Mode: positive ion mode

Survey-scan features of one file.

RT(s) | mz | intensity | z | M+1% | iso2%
247 | 676.393 | 2.3e4 | - | - | -
247 | 535.330 | 2.3e4 | - | - | -
247 | 660.003 | 2.2e4 | - | - | -
247 | 670.812 | 2.2e4 | - | - | -
247 | 842.496 | 2.0e4 | - | - | -
247 | 575.352 | 1.9e4 | 3 | 143 | -
247 | 559.505 | 1.9e4 | - | - | -
247 | 678.390 | 1.9e4 | - | - | -
247 | 560.510 | 1.8e4 | - | - | -
247 | 833.005 | 1.7e4 | - | - | -
247 | 670.418 | 4.8e4 | - | - | -
247 | 568.531 | 4.3e4 | - | - | -
247 | 850.017 | 4.3e4 | - | - | -
247 | 561.184 | 4.1e4 | 2 | 108 | -
247 | 669.818 | 3.8e4 | - | - | -
247 | 683.820 | 3.6e4 | - | - | -
247 | 678.618 | 3.5e4 | - | - | -
247 | 679.420 | 3.2e4 | - | - | -
247 | 680.016 | 3.1e4 | - | - | -
247 | 671.210 | 3.0e4 | - | - | -
247 | 679.815 | 2.9e4 | - | - | -
247 | 569.852 | 2.6e4 | 3 | 126 | -
247 | 663.409 | 2.4e4 | - | - | -
247 | 672.014 | 2.4e4 | - | - | -
247 | 855.520 | 2.3e4 | - | - | -
247 | 839.998 | 2.1e4 | - | - | -
247 | 663.209 | 2.1e4 | - | - | -
247 | 850.504 | 2.0e4 | - | - | -
247 | 667.386 | 1.9e4 | - | - | -
247 | 573.520 | 5.4e4 | - | - | -
247 | 849.266 | 5.1e4 | 2 | 120 | -
247 | 580.856 | 5.0e4 | 3 | 82 | -
247 | 569.346 | 5.0e4 | 3 | 126 | -
247 | 860.277 | 4.9e4 | 2 | 149 | -
247 | 574.179 | 3.7e4 | - | - | -
247 | 575.185 | 3.7e4 | 2 | 75 | -
247 | 679.227 | 3.4e4 | - | - | -
247 | 567.679 | 3.0e4 | 2 | 88 | -
247 | 692.628 | 2.8e4 | - | - | -
247 | 570.350 | 2.8e4 | 3 | 100 | -
247 | 560.345 | 2.7e4 | - | - | -
247 | 688.421 | 2.4e4 | - | - | -
247 | 583.836 | 2.2e4 | - | - | -
248 | 583.196 | 5.4e4 | - | - | -
248 | 696.633 | 4.9e4 | - | - | -
248 | 582.686 | 4.2e4 | - | - | -
248 | 687.427 | 3.7e4 | - | - | -
248 | 590.190 | 3.6e4 | - | - | -
248 | 701.432 | 3.4e4 | - | - | -
248 | 590.024 | 2.9e4 | - | - | -
248 | 697.425 | 2.9e4 | - | - | -
248 | 696.230 | 2.9e4 | - | - | -
248 | 578.183 | 2.6e4 | - | - | -
248 | 581.683 | 2.4e4 | 2 | 110 | -
248 | 680.818 | 2.3e4 | - | - | -
248 | 872.771 | 2.2e4 | - | - | -
248 | 133.085 | 1.7e4 | - | - | -
248 | 881.047 | 5.4e4 | 2 | 171 | -
248 | 588.687 | 5.1e4 | - | - | -
248 | 700.441 | 4.7e4 | - | - | -
248 | 705.441 | 4.4e4 | - | - | -
248 | 221.138 | 2.8e4 | - | - | -
248 | 711.032 | 2.6e4 | - | - | -
248 | 582.521 | 2.6e4 | - | - | -
248 | 584.687 | 2.6e4 | 3 | 166 | -
248 | 597.362 | 2.5e4 | 3 | 132 | -
248 | 696.832 | 2.4e4 | - | - | -
248 | 862.010 | 2.2e4 | - | - | -
248 | 585.686 | 2.1e4 | - | - | -
248 | 689.622 | 1.7e4 | - | - | -
248 | 709.248 | 5.1e4 | - | - | -
248 | 705.237 | 4.9e4 | - | - | -
248 | 892.051 | 4.7e4 | - | - | -
248 | 714.245 | 4.2e4 | - | - | -
248 | 597.194 | 3.9e4 | 2 | 85 | -
248 | 595.694 | 3.7e4 | 3 | 112 | -
248 | 604.701 | 3.3e4 | - | - | -
248 | 612.039 | 2.9e4 | - | - | -
248 | 597.874 | 2.8e4 | - | - | -
248 | 592.363 | 2.6e4 | 3 | 103 | -
248 | 577.859 | 2.5e4 | - | - | -
248 | 595.842 | 2.0e4 | - | - | -
248 | 893.545 | 5.4e4 | 2 | 59 | -
248 | 718.051 | 5.2e4 | - | - | -
248 | 599.698 | 4.9e4 | - | - | -
248 | 605.205 | 4.7e4 | 2 | 120 | -
248 | 722.848 | 4.5e4 | - | - | -
248 | 903.058 | 4.3e4 | 1 | 66 | 73
248 | 714.044 | 4.2e4 | - | - | -
248 | 904.301 | 4.0e4 | 2 | 121 | -
248 | 893.294 | 4.0e4 | 2 | 119 | -
248 | 719.241 | 3.8e4 | - | - | -
248 | 598.376 | 3.8e4 | - | - | -
248 | 603.195 | 3.8e4 | 3 | 66 | -
248 | 596.191 | 3.7e4 | - | - | -
248 | 582.356 | 3.5e4 | - | - | -
248 | 723.048 | 3.5e4 | - | - | -
248 | 723.445 | 3.1e4 | - | - | -
248 | 603.050 | 3.0e4 | - | - | -
248 | 243.152 | 2.4e4 | - | - | -
248 | 603.364 | 2.1e4 | 3 | 111 | -
248 | 698.628 | 2.0e4 | - | - | -
249 | 904.550 | 5.1e4 | 2 | 61 | -
249 | 726.857 | 4.6e4 | - | - | -
249 | 610.701 | 4.1e4 | - | - | -
249 | 714.440 | 3.7e4 | - | - | -
249 | 530.902 | 3.1e4 | - | - | -
249 | 600.048 | 2.4e4 | - | - | -
249 | 604.198 | 2.3e4 | 3 | 116 | -
249 | 731.451 | 2.1e4 | - | - | -
249 | 619.375 | 2.1e4 | - | - | -
249 | 177.112 | 2.1e4 | - | - | -
249 | 503.307 | 1.8e4 | - | - | -
249 | 199.127 | 1.6e4 | - | - | -
249 | 617.547 | 5.0e4 | - | - | -
249 | 606.039 | 4.9e4 | - | - | -
249 | 915.557 | 4.4e4 | 2 | 77 | -
249 | 728.240 | 4.1e4 | - | - | -
249 | 735.661 | 3.9e4 | - | - | -
249 | 914.062 | 3.7e4 | 1 | 79 | 90
249 | 618.208 | 3.6e4 | - | - | -
249 | 731.654 | 3.0e4 | - | - | -
249 | 740.459 | 3.0e4 | - | - | -
249 | 731.854 | 2.5e4 | - | - | -
249 | 614.556 | 2.5e4 | - | - | -
249 | 265.166 | 2.4e4 | - | - | -
249 | 736.655 | 2.1e4 | - | - | -
249 | 620.714 | 4.8e4 | 3 | 110 | -
249 | 745.258 | 4.6e4 | - | - | -
249 | 620.389 | 4.3e4 | - | - | -
249 | 613.377 | 4.2e4 | 3 | 129 | -
249 | 619.208 | 4.0e4 | 2 | 101 | -
249 | 926.561 | 3.9e4 | 2 | 72 | -
249 | 626.713 | 3.9e4 | 2 | 100 | -
249 | 925.071 | 3.2e4 | 1 | 81 | 88
249 | 744.466 | 3.1e4 | - | - | -
249 | 611.705 | 2.8e4 | 2 | 121 | -
249 | 537.050 | 2.8e4 | - | - | -
249 | 534.907 | 2.7e4 | - | - | -
249 | 530.760 | 2.5e4 | - | - | -
249 | 541.053 | 2.4e4 | - | - | -
249 | 749.264 | 2.2e4 | - | - | -
249 | 740.860 | 1.8e4 | - | - | -
250 | 627.392 | 5.3e4 | 3 | 89 | -
250 | 634.897 | 5.2e4 | - | - | -
250 | 628.213 | 5.2e4 | 1 | 56 | -
250 | 752.470 | 4.9e4 | - | - | -
250 | 743.667 | 4.8e4 | - | - | -
250 | 753.467 | 4.7e4 | - | - | -
250 | 620.881 | 4.7e4 | 3 | 77 | -
250 | 754.064 | 4.4e4 | - | - | -
250 | 635.390 | 4.0e4 | 3 | 94 | -
250 | 937.572 | 3.8e4 | 2 | 65 | -
250 | 621.712 | 3.7e4 | - | - | -
250 | 632.713 | 3.6e4 | - | - | -
250 | 753.274 | 3.3e4 | - | - | -
250 | 543.626 | 3.3e4 | - | - | -
250 | 628.386 | 3.3e4 | - | - | -
250 | 625.210 | 3.3e4 | 2 | 85 | -
250 | 936.075 | 3.1e4 | 1 | 84 | 79
250 | 550.063 | 3.1e4 | - | - | -
250 | 537.190 | 3.0e4 | - | - | -
250 | 604.370 | 2.8e4 | - | - | -
250 | 543.767 | 2.8e4 | - | - | -
250 | 544.193 | 2.8e4 | - | - | -
250 | 542.923 | 2.6e4 | - | - | -
250 | 534.761 | 2.6e4 | - | - | -
250 | 542.776 | 2.5e4 | - | - | -
250 | 745.459 | 2.4e4 | - | - | -
250 | 538.332 | 2.3e4 | - | - | -
250 | 537.758 | 2.3e4 | - | - | -
250 | 544.337 | 2.3e4 | - | - | -
250 | 749.466 | 2.2e4 | - | - | -
250 | 538.048 | 2.2e4 | - | - | -
250 | 537.334 | 2.1e4 | - | - | -
250 | 544.050 | 2.1e4 | - | - | -
250 | 626.550 | 2.1e4 | - | - | -
250 | 546.775 | 2.0e4 | - | - | -
250 | 754.265 | 2.0e4 | - | - | -
250 | 639.393 | 5.2e4 | - | - | -
250 | 549.918 | 5.1e4 | 1 | 38 | -
250 | 549.772 | 4.6e4 | - | - | -
250 | 762.272 | 4.5e4 | - | - | -
250 | 635.557 | 4.2e4 | - | - | -
250 | 639.559 | 4.0e4 | - | - | -
250 | 762.870 | 3.9e4 | - | - | -
250 | 948.577 | 3.9e4 | - | - | -
250 | 543.484 | 3.9e4 | - | - | -
250 | 556.347 | 3.3e4 | - | - | -
250 | 634.572 | 3.1e4 | - | - | -
250 | 633.717 | 2.7e4 | 2 | 107 | -
250 | 549.070 | 2.7e4 | - | - | -
250 | 947.081 | 2.6e4 | - | - | -
250 | 641.222 | 2.6e4 | - | - | -
250 | 639.718 | 2.6e4 | - | - | -
250 | 550.340 | 2.5e4 | - | - | -
250 | 762.077 | 2.5e4 | - | - | -
250 | 647.224 | 2.5e4 | - | - | -
250 | 550.766 | 2.4e4 | - | - | -
250 | 614.377 | 2.4e4 | - | - | -
250 | 641.715 | 2.3e4 | - | - | -
250 | 547.482 | 2.2e4 | - | - | -
250 | 636.719 | 2.1e4 | - | - | -
250 | 633.887 | 1.6e4 | 3 | 181 | -
250 | 644.741 | 5.2e4 | - | - | -
250 | 556.204 | 5.1e4 | - | - | -
250 | 947.335 | 5.0e4 | 2 | 79 | -
250 | 556.063 | 4.7e4 | - | - | -
250 | 642.075 | 4.4e4 | 2 | 53 | -
250 | 771.077 | 4.0e4 | - | - | -
250 | 556.916 | 3.7e4 | - | - | -
250 | 771.676 | 3.4e4 | - | - | -
250 | 959.829 | 3.4e4 | - | - | -
250 | 761.270 | 3.4e4 | - | - | -
250 | 550.484 | 3.3e4 | - | - | -
250 | 549.629 | 3.3e4 | - | - | -
250 | 770.080 | 3.2e4 | - | - | -
250 | 642.402 | 3.1e4 | - | - | -
250 | 553.629 | 2.9e4 | - | - | -
250 | 642.728 | 2.9e4 | 3 | 99 | -
250 | 556.630 | 2.8e4 | - | - | -
250 | 642.895 | 2.8e4 | 3 | 93 | -
250 | 552.925 | 2.8e4 | - | - | -
250 | 555.355 | 2.8e4 | - | - | -
250 | 555.643 | 2.7e4 | - | - | -
250 | 562.917 | 2.7e4 | - | - | -
250 | 549.218 | 2.4e4 | - | - | -
250 | 557.057 | 2.3e4 | - | - | -
250 | 949.073 | 2.1e4 | - | - | -
250 | 553.069 | 2.0e4 | - | - | -
250 | 758.469 | 1.9e4 | - | - | -
250 | 553.919 | 1.9e4 | - | - | -
251 | 958.592 | 5.4e4 | - | - | -
251 | 771.277 | 5.3e4 | - | - | -
251 | 958.342 | 5.2e4 | 2 | 76 | -
251 | 779.486 | 5.0e4 | 1 | 65 | -
251 | 780.080 | 5.0e4 | - | - | -
251 | 770.682 | 4.9e4 | - | - | -
251 | 780.280 | 4.9e4 | - | - | -
251 | 969.354 | 4.7e4 | 2 | 75 | -
251 | 653.902 | 4.4e4 | 3 | 82 | -
251 | 561.787 | 4.3e4 | - | - | -
251 | 562.641 | 4.1e4 | - | - | -
251 | 556.771 | 4.1e4 | - | - | -
251 | 561.645 | 3.9e4 | - | - | -
251 | 645.407 | 3.8e4 | - | - | -
251 | 555.922 | 3.8e4 | - | - | -
251 | 649.579 | 3.8e4 | - | - | -
251 | 562.209 | 3.8e4 | - | - | -
251 | 563.206 | 3.7e4 | - | - | -
251 | 563.062 | 3.6e4 | - | - | -
251 | 649.403 | 3.5e4 | 3 | 91 | -
251 | 561.931 | 3.4e4 | - | - | -
251 | 650.227 | 3.1e4 | - | - | -
251 | 970.588 | 3.0e4 | 2 | 79 | -
251 | 555.499 | 2.9e4 | - | - | -
251 | 562.779 | 2.8e4 | - | - | -
251 | 553.771 | 2.8e4 | - | - | -
251 | 560.064 | 2.6e4 | - | - | -
251 | 649.231 | 2.5e4 | 2 | 126 | -
251 | 969.098 | 2.4e4 | 1 | 86 | 96
251 | 781.272 | 2.2e4 | - | - | -
251 | 781.072 | 2.2e4 | - | - | -
251 | 758.268 | 2.2e4 | - | - | -
251 | 562.080 | 2.2e4 | - | - | -
251 | 557.619 | 2.1e4 | - | - | -
251 | 565.783 | 2.1e4 | - | - | -
251 | 959.092 | 2.0e4 | - | - | -
251 | 960.089 | 2.0e4 | - | - | -
251 | 656.227 | 1.9e4 | - | - | -
251 | 763.265 | 1.9e4 | - | - | -
251 | 657.404 | 1.7e4 | 3 | 155 | -
251 | 559.211 | 1.7e4 | - | - | -
251 | 788.094 | 5.3e4 | - | - | -
251 | 567.936 | 5.1e4 | - | - | -
251 | 568.932 | 5.1e4 | - | - | -
251 | 969.599 | 5.0e4 | - | - | -
251 | 661.239 | 4.9e4 | - | - | -
251 | 562.498 | 4.9e4 | - | - | -
251 | 568.083 | 4.7e4 | - | - | -
251 | 660.088 | 4.6e4 | - | - | -
251 | 980.606 | 4.4e4 | - | - | -
251 | 569.351 | 4.3e4 | - | - | -
251 | 659.418 | 4.2e4 | - | - | -
251 | 980.355 | 4.1e4 | 2 | 76 | -
251 | 788.885 | 4.1e4 | - | - | -
251 | 788.294 | 4.1e4 | - | - | -
251 | 569.497 | 4.0e4 | - | - | -
251 | 789.086 | 4.0e4 | - | - | -
251 | 656.911 | 3.7e4 | - | - | -
251 | 991.360 | 3.5e4 | 2 | 86 | -
251 | 656.742 | 3.3e4 | - | - | -
251 | 559.921 | 3.3e4 | - | - | -
251 | 664.248 | 3.2e4 | - | - | -
251 | 568.500 | 3.1e4 | - | - | -
251 | 569.214 | 3.1e4 | - | - | -
251 | 970.837 | 3.0e4 | - | - | -
251 | 657.087 | 3.0e4 | - | - | -
251 | 565.645 | 2.9e4 | - | - | -
251 | 778.884 | 2.9e4 | - | - | -
251 | 571.933 | 2.8e4 | - | - | -
251 | 789.286 | 2.8e4 | - | - | -
251 | 572.639 | 2.6e4 | - | - | -
251 | 571.786 | 2.6e4 | - | - | -
251 | 559.776 | 2.6e4 | - | - | -
251 | 566.210 | 2.5e4 | - | - | -
251 | 569.069 | 2.5e4 | - | - | -
251 | 567.788 | 2.5e4 | - | - | -
251 | 563.771 | 2.4e4 | - | - | -
251 | 643.729 | 2.4e4 | - | - | -
251 | 779.687 | 2.3e4 | - | - | -
251 | 574.649 | 2.3e4 | - | - | -
251 | 787.689 | 2.3e4 | - | - | -
251 | 668.410 | 2.3e4 | 3 | 160 | -
251 | 566.350 | 2.3e4 | - | - | -
251 | 981.347 | 2.2e4 | 2 | 118 | -
251 | 563.349 | 2.0e4 | - | - | -
251 | 789.484 | 2.0e4 | - | - | -
251 | 980.100 | 2.0e4 | 1 | 87 | -
251 | 654.727 | 2.0e4 | - | - | -
251 | 563.625 | 2.0e4 | - | - | -
251 | 772.070 | 1.9e4 | - | - | -
251 | 661.733 | 1.8e4 | 2 | 112 | -
251 | 991.108 | 1.7e4 | - | - | -
251 | 575.217 | 4.7e4 | - | - | -
251 | 575.641 | 4.6e4 | - | - | -
251 | 574.786 | 4.6e4 | - | - | -
251 | 796.899 | 4.5e4 | - | - | -
251 | 575.785 | 4.5e4 | - | - | -
251 | 796.696 | 4.2e4 | - | - | -
251 | 574.224 | 4.0e4 | - | - | -
251 | 580.943 | 3.7e4 | - | - | -
251 | 991.609 | 3.6e4 | 1 | 67 | -
251 | 797.691 | 3.6e4 | - | - | -
251 | 667.420 | 3.4e4 | - | - | -
251 | 664.080 | 3.4e4 | 2 | 47 | -
251 | 797.099 | 3.3e4 | - | - | -
251 | 674.097 | 3.3e4 | 3 | 185 | -
251 | 675.915 | 3.1e4 | 3 | 76 | -
251 | 568.229 | 3.0e4 | - | - | -
251 | 797.493 | 2.9e4 | - | - | -
251 | 574.510 | 2.9e4 | - | - | -
251 | 788.687 | 2.8e4 | - | - | -
251 | 981.597 | 2.8e4 | - | - | -
251 | 575.499 | 2.7e4 | - | - | -
251 | 779.881 | 2.7e4 | - | - | -
251 | 661.574 | 2.5e4 | - | - | -
251 | 671.754 | 2.4e4 | - | - | -
251 | 574.084 | 2.3e4 | - | - | -
251 | 572.783 | 2.2e4 | - | - | -
251 | 657.570 | 2.1e4 | - | - | -
251 | 796.498 | 2.1e4 | - | - | -
251 | 664.735 | 2.0e4 | 2 | 89 | -
251 | 664.413 | 2.0e4 | - | - | -
251 | 789.877 | 1.9e4 | - | - | -
251 | 790.080 | 1.8e4 | - | - | -
251 | 664.906 | 1.6e4 | 3 | 108 | -
252 | 580.657 | 5.0e4 | - | - | -
252 | 805.701 | 4.1e4 | - | - | -
252 | 674.919 | 4.1e4 | 3 | 150 | -
252 | 574.366 | 4.1e4 | - | - | -
252 | 580.800 | 3.9e4 | - | - | -
252 | 666.754 | 3.8e4 | - | - | -
252 | 587.091 | 3.8e4 | - | - | -
252 | 805.498 | 3.8e4 | 1 | 78 | -
252 | 797.890 | 3.7e4 | - | - | -
252 | 806.692 | 3.6e4 | - | - | -
252 | 582.074 | 3.6e4 | - | - | -
252 | 581.929 | 3.6e4 | - | - | -
252 | 581.790 | 3.5e4 | 1 | 57 | -
252 | 581.082 | 3.4e4 | - | - | -
252 | 991.616 | 3.4e4 | - | - | -
252 | 815.297 | 3.4e4 | - | - | -
252 | 578.784 | 3.3e4 | - | - | -
252 | 588.363 | 3.2e4 | - | - | -
252 | 815.503 | 3.0e4 | - | - | -
252 | 588.504 | 2.8e4 | - | - | -
252 | 578.086 | 2.8e4 | - | - | -
252 | 678.752 | 2.8e4 | - | - | -
252 | 578.933 | 2.7e4 | - | - | -
252 | 683.417 | 2.5e4 | - | - | -
252 | 582.215 | 2.5e4 | - | - | -
252 | 575.926 | 2.4e4 | - | - | -
252 | 798.084 | 2.3e4 | - | - | -
252 | 806.895 | 2.3e4 | - | - | -
252 | 797.300 | 2.2e4 | - | - | -
252 | 806.297 | 2.2e4 | - | - | -
252 | 582.638 | 2.2e4 | - | - | -
252 | 678.920 | 2.1e4 | - | - | -
252 | 594.225 | 2.0e4 | - | - | -
252 | 585.221 | 2.0e4 | - | - | -
252 | 671.245 | 1.8e4 | 3 | 139 | -
252 | 993.104 | 1.8e4 | - | - | -
252 | 575.361 | 1.8e4 | - | - | -
252 | 679.747 | 1.8e4 | - | - | -
252 | 798.881 | 1.7e4 | - | - | -
252 | 587.243 | 1.6e4 | - | - | -
252 | 591.641 | 1.4e4 | - | - | -
252 | 807.098 | 1.4e4 | - | - | -
252 | 673.242 | 1.3e4 | - | - | -
